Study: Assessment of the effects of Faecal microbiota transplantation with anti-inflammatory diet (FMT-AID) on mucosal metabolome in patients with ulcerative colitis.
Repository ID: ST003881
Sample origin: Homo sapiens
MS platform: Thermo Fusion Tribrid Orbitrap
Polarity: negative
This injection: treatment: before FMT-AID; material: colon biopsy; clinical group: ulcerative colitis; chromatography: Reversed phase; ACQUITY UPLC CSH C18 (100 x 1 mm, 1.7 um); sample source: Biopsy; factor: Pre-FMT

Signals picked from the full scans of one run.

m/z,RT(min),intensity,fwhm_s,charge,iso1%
194.046,0.14,5.7e3,20,-,-
201.113,0.20,7.6e3,11,-,-
197.082,0.20,4.8e3,11,-,-
174.926,0.23,1.4e4,20,-,-
257.857,0.23,1.1e4,18,-,-
187.889,0.23,8.9e3,23,-,-
108.935,0.23,8.7e3,20,-,-
85.946,0.23,8.3e3,14,-,-
137.036,0.23,6.7e3,20,-,-
96.970,0.23,4.5e3,16,-,-
118.933,0.26,1.8e4,21,-,-
116.915,0.26,1.2e4,12,-,-
101.941,0.26,1.2e4,11,-,-
130.936,0.26,1.1e4,16,-,-
173.539,0.26,1.1e4,18,-,-
112.023,0.26,8.0e3,21,-,-
173.118,0.26,7.1e3,14,-,-
387.834,0.26,6.7e3,16,-,-
114.056,0.26,4.9e3,21,-,-
129.936,0.29,9.0e4,20,-,-
99.926,0.29,5.3e4,23,-,-
163.897,0.29,3.4e4,16,-,-
119.907,0.29,1.7e4,16,-,-
165.894,0.29,1.2e4,16,-,-
396.891,0.29,1.0e4,18,-,-
194.906,0.29,9.9e3,16,-,-
183.913,0.29,9.4e3,14,-,-
209.919,0.29,8.3e3,16,-,-
536.823,0.29,7.8e3,20,-,-
166.059,0.29,6.7e3,20,-,-
554.834,0.29,6.4e3,14,-,-
121.904,0.29,6.2e3,14,-,-
286.912,0.29,5.9e3,9,-,-
171.932,0.29,5.9e3,14,-,-
154.895,0.29,5.5e3,14,-,-
114.934,0.32,9.6e4,23,-,-
303.914,0.32,8.4e4,21,-,-
260.916,0.32,5.0e4,21,-,-
309.857,0.32,4.0e4,21,-,-
356.831,0.32,3.1e4,16,-,-
328.904,0.32,2.2e4,21,-,-
424.818,0.32,1.8e4,18,-,-
259.856,0.32,9.3e3,11,-,-
336.891,0.32,8.8e3,21,-,-
492.806,0.32,8.8e3,12,-,-
136.894,0.32,8.5e3,14,-,-
340.860,0.32,8.5e3,12,-,-
301.918,0.32,7.6e3,16,-,-
306.859,0.32,7.3e3,16,-,-
455.821,0.32,6.7e3,14,-,-
458.862,0.32,5.9e3,16,-,-
286.841,0.32,5.9e3,11,-,-
235.933,0.32,5.6e3,12,-,-
112.051,0.32,5.5e3,18,-,-
315.864,0.32,5.2e3,14,-,-
241.883,0.35,6.8e4,23,-,-
184.916,0.35,4.8e4,21,-,-
371.901,0.35,4.1e4,20,-,-
420.841,0.35,2.5e4,16,-,-
311.834,0.35,2.4e4,20,-,-
237.930,0.35,1.9e4,21,-,-
116.942,0.35,1.4e4,21,-,-
330.899,0.35,1.2e4,21,-,-
241.892,0.35,1.1e4,16,-,-
73.970,0.35,6.5e3,21,-,-
267.848,0.35,6.3e3,18,-,-
182.900,0.35,6.2e3,16,-,-
139.015,0.35,5.6e3,20,-,-
150.916,0.35,4.8e3,14,-,-
118.927,0.38,5.5e4,21,-,-
102.933,0.38,2.9e4,12,-,-
291.865,0.38,2.9e4,20,-,-
309.870,0.38,2.3e4,20,-,-
311.852,0.38,1.8e4,16,-,-
437.849,0.38,1.3e4,18,-,-
421.884,0.38,1.1e4,16,-,-
490.817,0.38,8.9e3,16,-,-
185.916,0.38,6.3e3,14,-,-
406.813,0.38,6.2e3,9,-,-
352.854,0.41,7.0e4,20,-,-
261.851,0.41,6.1e4,18,-,-
257.914,0.41,5.5e4,23,-,-
353.896,0.41,5.1e4,20,-,-
307.891,0.41,3.8e4,21,-,-
159.939,0.41,2.8e4,16,-,-
208.932,0.41,1.7e4,21,-,-
329.839,0.41,1.6e4,20,-,-
218.854,0.41,1.4e4,18,-,-
390.875,0.41,1.3e4,21,-,-
161.936,0.41,1.2e4,14,-,-
350.858,0.41,1.1e4,18,-,-
209.935,0.41,1.0e4,25,-,-
200.881,0.41,8.4e3,21,-,-
241.900,0.41,8.2e3,18,-,-
416.847,0.41,7.8e3,18,-,-
157.931,0.41,7.6e3,20,-,-
100.926,0.41,7.4e3,14,-,-
307.896,0.41,6.5e3,20,-,-
392.846,0.41,6.5e3,9,-,-
439.889,0.41,6.5e3,16,-,-
201.906,0.41,6.2e3,12,-,-
235.887,0.41,4.9e3,11,-,-
134.895,0.44,4.3e4,18,-,-
90.994,0.44,3.9e4,35,-,-
91.005,0.44,3.4e4,23,-,-
229.874,0.44,3.2e4,25,-,-
116.921,0.44,2.6e4,20,-,-
145.923,0.44,2.6e4,18,-,-
101.934,0.44,2.5e4,18,-,-
236.927,0.44,2.1e4,20,-,-
433.871,0.44,1.5e4,20,-,-
143.935,0.44,1.4e4,21,-,-
116.914,0.44,1.3e4,16,-,-
113.926,0.44,1.1e4,18,-,-
136.892,0.44,1.1e4,21,-,-
98.939,0.44,1.1e4,14,-,-
181.932,0.44,6.9e3,11,-,-
287.906,0.44,6.9e3,20,-,-
365.884,0.47,7.5e4,18,-,-
291.884,0.47,4.3e4,16,-,-
322.887,0.47,3.2e4,25,-,-
215.869,0.47,2.3e4,21,-,-
369.861,0.47,2.3e4,20,-,-
231.871,0.47,1.3e4,21,-,-
246.887,0.50,6.4e4,16,-,-
102.989,0.50,6.1e4,7,-,-
204.967,0.50,5.4e4,7,-,-
218.982,0.50,2.3e4,7,-,-
174.952,0.50,1.9e4,7,-,-
91.006,0.50,1.9e4,20,-,-
174.960,0.50,1.5e4,9,-,-
206.973,0.52,8.5e4,7,-,-
372.901,0.52,8.0e4,7,-,-
178.949,0.52,6.9e4,9,-,-
264.927,0.52,4.6e4,9,-,-
198.923,0.52,3.3e4,7,-,-
91.013,0.52,2.7e4,14,-,-
388.875,0.52,2.0e4,7,-,-
226.928,0.52,1.1e4,18,-,-
310.931,0.55,9.1e4,7,-,-
326.902,0.55,6.3e4,9,-,-
246.937,0.55,1.5e4,12,-,-
173.007,0.58,8.6e4,7,-,-
157.012,0.58,5.5e4,7,-,-
298.881,0.61,8.1e4,5,-,-
173.538,0.70,9.4e4,11,-,-
178.018,0.70,9.3e4,7,-,-
274.059,0.70,8.0e4,7,-,-
163.005,0.70,7.2e4,7,-,-
203.035,0.70,6.3e4,7,-,-
117.000,0.73,1.0e5,7,-,-
161.936,0.73,8.6e4,9,-,-
173.539,0.73,8.5e4,9,-,-
159.011,0.73,7.7e4,12,-,-
203.946,0.73,6.1e4,7,-,-
175.042,0.76,9.2e4,5,-,-
290.946,0.76,9.1e4,5,-,-
233.078,0.76,8.9e4,7,-,-
161.026,0.76,8.5e4,11,-,-
247.057,0.76,5.3e4,7,-,-
387.093,0.76,5.2e4,5,-,-
364.985,0.79,1.0e5,5,-,-
96.987,0.79,9.8e4,25,-,-
220.943,0.79,9.1e4,12,-,-
85.029,0.79,8.6e4,14,-,-
266.088,0.79,8.3e4,11,-,-
314.993,0.79,5.4e4,7,-,-
296.983,0.79,4.7e4,7,-,-
220.083,0.79,4.2e4,14,-,-
209.067,0.82,9.9e4,9,-,-
551.147,0.82,9.5e4,7,-,-
368.059,0.82,9.4e4,7,-,-
203.799,0.82,9.4e4,5,-,-
160.061,0.82,8.9e4,5,-,-
301.044,0.82,6.1e4,5,-,-
533.136,0.82,5.6e4,9,-,-
253.050,0.82,5.5e4,18,-,-
258.039,0.82,5.0e4,18,-,-
233.007,0.82,4.2e4,7,-,-
158.847,0.82,3.2e4,9,-,-
221.852,0.82,3.0e4,7,-,-
372.082,0.85,9.1e4,5,-,-
163.025,0.85,8.6e4,12,-,-
149.045,0.85,6.4e4,18,-,-
96.980,0.85,5.7e4,14,-,-
365.049,0.85,5.1e4,9,-,-
202.996,0.85,4.9e4,7,-,-
259.031,0.85,3.4e4,18,-,-
346.073,0.85,3.1e4,12,-,-
342.071,0.85,2.9e4,11,-,-
259.068,0.85,2.7e4,25,-,-
223.046,0.85,2.6e4,9,-,-
427.054,0.88,9.1e4,11,1,22
241.012,0.88,8.6e4,26,-,-
763.193,0.88,8.1e4,9,-,-
585.145,0.88,5.6e4,9,-,-
161.063,0.88,5.2e4,21,-,-
361.018,0.88,4.1e4,9,-,-
194.941,0.88,2.6e4,12,-,-
177.040,0.88,2.6e4,19,-,-
194.976,0.88,2.4e4,12,-,-
258.976,0.88,2.4e4,21,-,-
80.966,0.88,1.8e4,18,-,-
469.060,0.91,9.9e4,14,-,-
451.050,0.91,9.1e4,14,-,-
144.923,0.91,9.0e4,14,-,-
383.047,0.91,8.9e4,9,-,-
99.009,0.91,8.3e4,26,-,-
409.043,0.91,7.8e4,7,-,-
344.076,0.91,7.8e4,16,-,-
568.129,0.91,6.8e4,12,-,-
96.971,0.91,5.6e4,18,-,-
137.892,0.91,5.0e4,16,-,-
504.053,0.91,5.0e4,11,-,-
500.126,0.91,3.7e4,11,-,-
152.002,0.91,3.4e4,35,-,-
245.007,0.91,3.4e4,16,-,-
254.991,0.91,3.2e4,7,-,-
294.928,0.91,3.1e4,12,-,-
390.081,0.91,3.0e4,19,-,-
167.837,0.91,2.9e4,23,-,-
80.976,0.91,2.8e4,26,-,-
169.834,0.91,2.7e4,14,-,-
330.871,0.91,2.1e4,19,-,-
426.058,0.91,2.1e4,7,-,-
268.983,0.91,2.0e4,12,-,-
439.050,0.91,2.0e4,9,-,-
158.925,0.91,2.0e4,12,-,-
308.956,0.91,2.0e4,11,-,-
549.063,0.91,1.9e4,16,-,-
421.039,0.91,1.8e4,11,-,-
333.895,0.91,1.7e4,37,-,-
315.885,0.91,1.5e4,32,-,-
101.934,0.91,1.4e4,9,-,-
533.068,0.91,1.4e4,7,-,-
116.921,0.91,1.1e4,9,-,-
126.980,0.94,9.3e4,33,-,-
390.901,0.94,9.0e4,12,-,-
288.988,0.94,8.7e4,11,-,-
162.957,0.94,8.4e4,14,-,-
378.982,0.94,8.1e4,42,-,-
476.958,0.94,7.9e4,14,-,-
196.951,0.94,7.5e4,16,-,-
132.900,0.94,6.9e4,16,-,-
371.015,0.94,6.7e4,21,-,-
381.812,0.94,5.9e4,12,-,-
198.918,0.94,5.3e4,16,-,-
364.945,0.94,5.1e4,11,-,-
358.948,0.94,4.9e4,25,-,-
489.042,0.94,4.7e4,14,-,-
252.905,0.94,4.4e4,14,-,-
429.021,0.94,4.3e4,16,-,-
574.936,0.94,4.2e4,11,-,-
197.895,0.94,3.8e4,14,-,-
266.959,0.94,3.5e4,9,-,-
386.974,0.94,3.4e4,11,-,-
290.011,0.94,3.4e4,16,-,-
268.870,0.94,3.3e4,39,-,-
424.966,0.94,3.1e4,12,-,-
552.954,0.94,3.0e4,11,-,-
250.973,0.94,3.0e4,18,-,-
438.982,0.94,2.8e4,18,-,-
510.860,0.94,2.8e4,9,-,-
260.934,0.94,2.7e4,14,-,-
343.020,0.94,2.6e4,18,-,-
406.067,0.94,2.4e4,9,-,-
190.952,0.94,2.4e4,21,-,-
310.994,0.94,2.2e4,21,-,-
306.939,0.94,2.2e4,18,-,-
192.967,0.94,2.0e4,19,-,-
617.030,0.94,1.9e4,9,-,-
313.010,0.94,1.9e4,19,-,-
383.809,0.94,1.8e4,9,-,-
268.916,0.94,1.8e4,7,-,-
484.987,0.94,1.7e4,7,-,-
181.900,0.94,1.5e4,9,-,-
428.848,0.94,1.5e4,9,-,-
408.955,0.94,1.3e4,9,-,-
180.956,0.94,1.1e4,7,-,-
294.999,0.96,9.5e4,26,-,-
304.034,0.96,8.0e4,12,-,-
388.065,0.96,6.2e4,12,-,-
319.812,0.96,5.3e4,14,-,-
396.888,0.96,3.9e4,12,-,-
319.044,0.96,3.6e4,25,-,-
110.976,0.96,3.4e4,53,-,-
159.965,0.96,3.3e4,12,-,-
321.809,0.96,3.3e4,21,-,-
136.893,0.96,2.4e4,16,-,-
365.817,0.96,2.3e4,18,-,-
102.020,0.96,2.2e4,18,-,-
305.814,0.96,2.2e4,16,-,-
258.978,0.96,2.1e4,28,-,-
194.918,0.96,2.0e4,11,-,-
310.979,0.96,1.9e4,9,-,-
248.978,0.96,1.8e4,37,-,-
328.062,0.96,1.7e4,21,-,-
231.028,0.96,1.6e4,9,-,-
336.888,0.96,1.5e4,9,-,-
134.950,0.96,1.5e4,9,-,-
138.890,0.96,1.2e4,7,-,-
124.991,0.96,1.2e4,16,-,-
290.088,0.99,6.5e4,16,-,-
209.808,0.99,6.1e4,14,-,-
132.997,0.99,5.8e4,14,-,-
326.065,0.99,5.5e4,16,-,-
298.911,0.99,5.1e4,26,-,-
133.030,0.99,5.0e4,5,-,-
238.977,0.99,4.8e4,5,-,-
261.805,0.99,4.1e4,41,-,-
211.806,0.99,3.4e4,14,-,-
303.817,0.99,3.4e4,14,-,-
80.967,0.99,2.3e4,25,-,-
146.962,0.99,2.2e4,19,-,-
194.928,0.99,2.2e4,9,-,-
560.079,0.99,1.8e4,19,-,-
445.888,0.99,1.6e4,34,-,-
266.989,0.99,1.5e4,39,-,-
318.095,0.99,1.4e4,7,-,-
314.896,0.99,1.3e4,7,-,-
274.025,1.02,1.0e5,5,-,-
71.014,1.02,8.1e4,11,-,-
190.973,1.02,7.8e4,27,-,-
289.018,1.02,6.1e4,5,-,-
333.027,1.02,6.0e4,9,-,-
350.950,1.02,5.3e4,9,-,-
118.948,1.02,5.1e4,25,-,-
303.012,1.02,5.1e4,11,-,-
133.018,1.02,4.7e4,9,-,-
363.034,1.02,4.6e4,9,-,-
232.940,1.02,4.5e4,11,-,-
701.192,1.02,3.6e4,9,-,-
343.052,1.02,3.0e4,9,-,-
236.978,1.02,2.8e4,11,-,-
415.026,1.02,2.6e4,12,-,-
459.068,1.02,2.6e4,30,-,-
192.970,1.02,2.5e4,27,-,-
143.970,1.02,2.4e4,26,-,-
154.869,1.02,2.2e4,41,-,-
90.994,1.02,2.1e4,19,-,-
223.900,1.02,1.7e4,25,-,-
287.822,1.02,1.4e4,7,-,-
192.034,1.05,8.8e4,7,-,-
325.041,1.05,8.5e4,9,-,-
221.903,1.05,7.2e4,16,-,-
295.853,1.05,5.9e4,14,-,-
293.856,1.05,5.4e4,18,-,-
173.009,1.05,5.3e4,16,-,-
244.023,1.05,5.1e4,5,-,-
304.115,1.05,4.7e4,9,-,-
214.996,1.05,4.2e4,11,-,-
259.031,1.05,2.6e4,18,-,-
142.999,1.05,2.5e4,12,-,-
156.866,1.05,1.9e4,37,-,-
271.827,1.05,1.8e4,30,-,-
239.821,1.05,1.7e4,18,-,-
261.873,1.05,1.5e4,9,-,-
206.938,1.05,1.4e4,23,-,-
151.874,1.05,1.4e4,30,-,-
246.047,1.05,1.2e4,18,-,-
302.031,1.08,8.4e4,7,-,-
187.109,1.08,7.6e4,5,-,-
137.036,1.08,6.6e4,5,-,-
108.045,1.08,6.1e4,5,-,-
404.027,1.08,5.9e4,5,-,-
230.036,1.08,5.5e4,5,-,-
234.017,1.08,4.6e4,5,-,-
276.900,1.08,4.1e4,12,-,-
233.078,1.08,4.0e4,7,-,-
133.031,1.08,3.6e4,12,-,-
199.001,1.08,3.3e4,62,-,-
211.001,1.08,3.3e4,18,-,-
173.057,1.08,2.8e4,7,-,-
239.044,1.08,2.8e4,5,-,-
336.062,1.08,2.7e4,7,-,-
391.065,1.08,1.3e4,12,-,-
233.008,1.11,4.5e4,5,-,-
136.028,1.11,3.9e4,5,-,-
195.816,1.11,2.8e4,28,-,-
281.020,1.11,1.8e4,16,-,-
199.810,1.11,1.7e4,23,-,-
279.004,1.11,1.7e4,18,-,-
273.824,1.11,1.7e4,26,-,-
133.018,1.11,1.6e4,25,-,-
82.979,1.11,1.5e4,23,-,-
200.934,1.14,5.3e4,39,-,-
288.120,1.14,4.1e4,7,-,-
206.870,1.14,2.7e4,37,-,-
89.033,1.14,1.9e4,16,-,-
362.987,1.14,1.7e4,27,-,-
300.040,1.14,1.7e4,41,-,-
448.086,1.14,1.3e4,23,-,-
179.842,1.14,1.2e4,9,-,-
221.835,1.17,8.6e4,41,-,-
245.810,1.17,6.8e4,34,-,-
208.867,1.17,2.0e4,37,-,-
199.801,1.17,1.7e4,16,-,-
176.837,1.17,1.4e4,36,-,-
386.086,1.17,1.3e4,28,-,-
252.875,1.17,1.0e4,11,-,-
